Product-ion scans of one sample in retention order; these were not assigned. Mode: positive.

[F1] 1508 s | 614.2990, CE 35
356.142, 9
398.045, 5
524.522, 5
543.087, 8
544.841, 7
569.527, 16
571.161, 6
571.979, 100
572.907, 8
577.750, 14
579.309, 9
585.587, 6
590.661, 12
595.597, 45
596.477, 29
597.099, 30
598.115, 4
600.890, 10

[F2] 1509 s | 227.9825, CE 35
186.859, 100
210.109, 9

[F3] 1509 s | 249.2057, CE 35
114.944, 30
117.019, 12
173.197, 100
175.040, 14
193.050, 10
203.093, 9
208.156, 7
221.164, 7
225.933, 5
231.018, 30

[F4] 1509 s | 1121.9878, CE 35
666.046, 6
678.136, 6
766.033, 10
778.105, 7
878.178, 32
879.614, 4
890.145, 26
990.140, 100
991.397, 11

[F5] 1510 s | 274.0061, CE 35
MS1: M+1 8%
132.985, 5
158.908, 11
163.209, 9
165.150, 5
175.116, 8
177.229, 5
184.794, 5
189.087, 6
201.207, 10
217.147, 11
228.209, 5
231.142, 9
232.131, 6
232.979, 100
246.188, 5
248.274, 4
250.798, 15
253.758, 5
255.227, 34
256.126, 63
258.317, 6

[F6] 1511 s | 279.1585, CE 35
149.016, 21
167.072, 7
204.908, 100
237.246, 5
237.898, 16
260.985, 7

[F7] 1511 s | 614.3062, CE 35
175.148, 11
177.069, 20
284.190, 13
327.272, 22
451.232, 23
545.523, 29
567.749, 27
569.035, 20
572.808, 100
578.557, 14
586.832, 37
589.791, 26
590.419, 22
596.046, 42
596.969, 44

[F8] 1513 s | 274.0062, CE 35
95.079, 8
137.041, 11
147.083, 4
156.157, 9
176.049, 6
191.195, 7
194.212, 7
201.973, 5
217.206, 15
230.103, 6
231.095, 16
232.905, 100
242.163, 18
245.018, 7
247.101, 6
251.045, 35
255.258, 37
256.135, 66
256.997, 16

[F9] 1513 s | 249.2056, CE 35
101.091, 5
114.946, 29
116.982, 12
173.061, 100
193.154, 8
203.146, 6
207.928, 8
208.953, 6
221.131, 6
230.989, 35

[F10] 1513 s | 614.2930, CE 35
325.890, 6
382.943, 8
542.262, 16
567.125, 9
573.111, 100
587.493, 16
588.523, 15
592.345, 34
595.919, 74
596.619, 52
597.328, 41
611.201, 67

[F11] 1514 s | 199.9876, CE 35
158.878, 100
182.013, 5

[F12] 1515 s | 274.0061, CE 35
110.148, 7
134.944, 4
142.929, 4
156.910, 5
158.195, 4
159.098, 5
162.966, 8
172.948, 4
176.120, 6
185.210, 4
191.183, 10
199.254, 5
201.976, 6
203.199, 21
213.186, 6
215.006, 5
217.104, 15
232.958, 100
245.224, 27
246.055, 7
250.976, 24
256.088, 54
260.091, 5

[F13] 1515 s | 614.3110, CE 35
370.227, 30
451.947, 11
476.917, 7
482.667, 18
489.196, 21
524.067, 62
567.923, 84
572.713, 28
577.742, 41
584.075, 30
586.932, 83
591.436, 50
595.793, 100
597.392, 30
598.902, 19

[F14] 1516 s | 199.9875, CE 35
158.885, 100
182.178, 6

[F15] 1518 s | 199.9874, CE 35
158.968, 100

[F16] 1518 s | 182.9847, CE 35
141.883, 100

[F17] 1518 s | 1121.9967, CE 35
566.236, 5
778.222, 5
790.212, 11
878.106, 37
879.193, 13
890.243, 28
891.253, 15
970.314, 14
990.124, 100
991.043, 16

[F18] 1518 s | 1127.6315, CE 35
1120.493, 100

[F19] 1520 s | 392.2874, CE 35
149.027, 100
150.058, 38
167.103, 35
168.019, 6
260.189, 5
266.112, 6
279.074, 20
280.018, 24
281.071, 9
285.222, 5
302.886, 8
345.227, 4
349.026, 13
351.243, 5
354.112, 5
357.122, 28
368.920, 4
374.080, 25
381.971, 5

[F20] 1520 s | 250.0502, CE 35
208.968, 100
226.883, 29
233.863, 7

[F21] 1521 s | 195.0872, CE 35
133.064, 4
138.073, 100
151.193, 5
176.939, 36

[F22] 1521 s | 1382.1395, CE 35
1167.697, 100

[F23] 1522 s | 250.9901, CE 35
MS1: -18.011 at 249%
117.020, 4
136.991, 5
175.031, 10
180.164, 8
181.141, 5
208.918, 47
210.010, 61
223.065, 11
226.917, 11
227.963, 12
232.985, 100
234.132, 5
235.005, 16
235.829, 4
250.987, 7

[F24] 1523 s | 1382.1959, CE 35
1305.218, 100

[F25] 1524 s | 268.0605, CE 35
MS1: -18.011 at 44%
184.055, 7
212.136, 100
226.809, 16
239.940, 5
249.909, 18
252.183, 6

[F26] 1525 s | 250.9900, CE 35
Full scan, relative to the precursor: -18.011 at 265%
116.928, 8
136.042, 9
174.192, 13
175.029, 20
180.034, 8
191.239, 6
205.229, 4
206.201, 5
209.004, 51
209.953, 81
218.134, 5
223.195, 9
226.819, 8
227.939, 24
232.265, 12
232.931, 100
234.837, 21
235.972, 5

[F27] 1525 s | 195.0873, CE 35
89.003, 5
133.011, 5
138.080, 100
176.958, 33

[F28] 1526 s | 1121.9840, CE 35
667.324, 5
766.066, 11
778.118, 29
779.360, 6
790.141, 8
878.193, 26
879.155, 7
890.223, 40
891.256, 6
970.481, 6
990.223, 100
991.253, 11

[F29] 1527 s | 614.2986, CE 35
198.787, 5
361.437, 26
470.937, 9
486.352, 10
509.021, 9
551.916, 17
556.274, 9
558.276, 7
569.028, 12
572.785, 12
573.841, 19
585.758, 17
595.873, 12
596.883, 100
599.943, 6
606.496, 29
611.868, 5

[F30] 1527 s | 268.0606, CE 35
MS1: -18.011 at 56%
212.077, 100
226.999, 22
249.861, 32
252.030, 10

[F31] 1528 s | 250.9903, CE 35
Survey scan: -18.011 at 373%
136.090, 8
151.023, 4
175.093, 13
180.175, 7
193.019, 5
207.066, 6
208.957, 51
209.939, 75
226.840, 17
227.916, 19
230.066, 4
231.944, 6
232.973, 100
235.048, 14

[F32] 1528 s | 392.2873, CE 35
149.040, 100
150.057, 21
166.977, 21
235.048, 6
264.266, 5
279.084, 12
279.887, 5
303.074, 5
322.256, 5
346.014, 17
347.032, 5
350.947, 19
373.975, 36
375.016, 21
377.110, 14
382.989, 7

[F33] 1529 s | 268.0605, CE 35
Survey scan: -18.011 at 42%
212.076, 100
227.079, 39
245.124, 5
249.167, 5
250.075, 32
252.241, 8

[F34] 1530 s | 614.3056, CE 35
243.249, 16
257.219, 18
359.281, 5
469.457, 25
473.399, 17
540.908, 30
542.790, 12
549.755, 6
551.726, 8
561.113, 61
566.029, 51
567.701, 31
569.038, 40
570.942, 37
576.793, 21
577.900, 13
579.085, 25
587.845, 18
589.017, 7
591.383, 49
595.761, 29
596.791, 100
598.922, 45
605.509, 40

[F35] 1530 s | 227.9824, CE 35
186.989, 100
210.063, 7

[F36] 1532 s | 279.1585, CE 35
149.081, 31
166.976, 12
204.968, 100
237.813, 28
261.026, 10

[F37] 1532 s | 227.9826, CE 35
186.916, 100
210.038, 4

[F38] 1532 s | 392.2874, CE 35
149.054, 100
150.090, 88
167.000, 51
168.071, 20
194.069, 6
205.986, 4
237.854, 9
259.853, 26
277.020, 5
279.198, 34
280.113, 78
296.931, 7
304.275, 10
342.309, 7
347.021, 9
348.720, 8
349.943, 9
350.966, 16
353.744, 5
374.126, 30
375.225, 11
377.021, 7

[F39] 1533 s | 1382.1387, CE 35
1192.143, 33
1362.263, 100

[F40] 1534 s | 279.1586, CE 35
149.082, 31
167.008, 7
204.828, 100
237.269, 5
237.915, 16
261.204, 6

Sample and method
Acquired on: LTQ-FT (Thermo Fisher Scientific)
Run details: blank or medium control
Data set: LC-MS analysis of parsley
